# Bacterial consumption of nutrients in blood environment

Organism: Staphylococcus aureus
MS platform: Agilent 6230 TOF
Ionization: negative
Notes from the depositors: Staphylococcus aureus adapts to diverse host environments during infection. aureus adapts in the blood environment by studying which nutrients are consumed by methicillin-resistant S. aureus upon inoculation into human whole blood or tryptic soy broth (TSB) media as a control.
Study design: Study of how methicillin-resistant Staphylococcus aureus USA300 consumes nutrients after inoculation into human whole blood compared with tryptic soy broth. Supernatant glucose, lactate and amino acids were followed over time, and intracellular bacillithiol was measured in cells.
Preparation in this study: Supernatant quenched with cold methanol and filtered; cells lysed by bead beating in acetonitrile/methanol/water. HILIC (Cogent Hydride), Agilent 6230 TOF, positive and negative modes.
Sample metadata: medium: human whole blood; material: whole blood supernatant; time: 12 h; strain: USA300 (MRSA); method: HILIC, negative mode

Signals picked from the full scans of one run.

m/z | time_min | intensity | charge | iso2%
232.941 | 4.60 | 6.7e3 | - | -
88.004 | 4.62 | 8.8e3 | - | -
137.001 | 4.62 | 7.7e3 | - | -
269.009 | 4.62 | 7.2e3 | - | -
289.946 | 4.63 | 1.4e4 | - | -
264.938 | 4.63 | 1.2e4 | - | -
243.033 | 4.63 | 9.5e3 | - | -
769.177 | 4.67 | 2.9e4 | 1 | 45
763.189 | 4.67 | 2.5e4 | 1 | -
283.004 | 4.67 | 1.8e4 | - | -
847.192 | 4.67 | 1.8e4 | 1 | -
728.209 | 4.67 | 1.8e4 | 1 | -
360.988 | 4.67 | 1.7e4 | - | -
837.165 | 4.67 | 1.4e4 | 1 | 41
146.025 | 4.67 | 1.4e4 | - | -
759.148 | 4.67 | 1.4e4 | 1 | 77
539.137 | 4.67 | 1.3e4 | - | -
244.014 | 4.67 | 1.2e4 | - | -
549.166 | 4.67 | 9.3e3 | - | -
117.018 | 4.67 | 8.5e3 | - | -
831.176 | 4.67 | 8.2e3 | - | -
821.147 | 4.67 | 8.1e3 | - | -
541.140 | 4.67 | 7.9e3 | - | -
853.155 | 4.67 | 6.7e3 | - | -
267.114 | 4.67 | 6.7e3 | - | -
262.053 | 4.67 | 6.6e3 | - | -
806.577 | 4.67 | 6.1e3 | - | -
830.587 | 4.68 | 2.7e4 | 1 | -
519.164 | 4.68 | 6.1e3 | - | -
827.134 | 4.68 | 6.0e3 | - | -
1065.926 | 4.70 | 2.2e4 | 1 | -
259.040 | 4.70 | 6.6e3 | - | -
362.101 | 4.72 | 3.1e4 | 1 | 37
336.927 | 4.72 | 3.0e4 | - | -
326.120 | 4.72 | 1.4e4 | - | -
350.925 | 4.72 | 1.3e4 | - | -
160.963 | 4.72 | 1.2e4 | - | -
440.117 | 4.72 | 9.9e3 | - | -
90.132 | 4.72 | 8.5e3 | - | -
374.900 | 4.72 | 8.5e3 | - | -
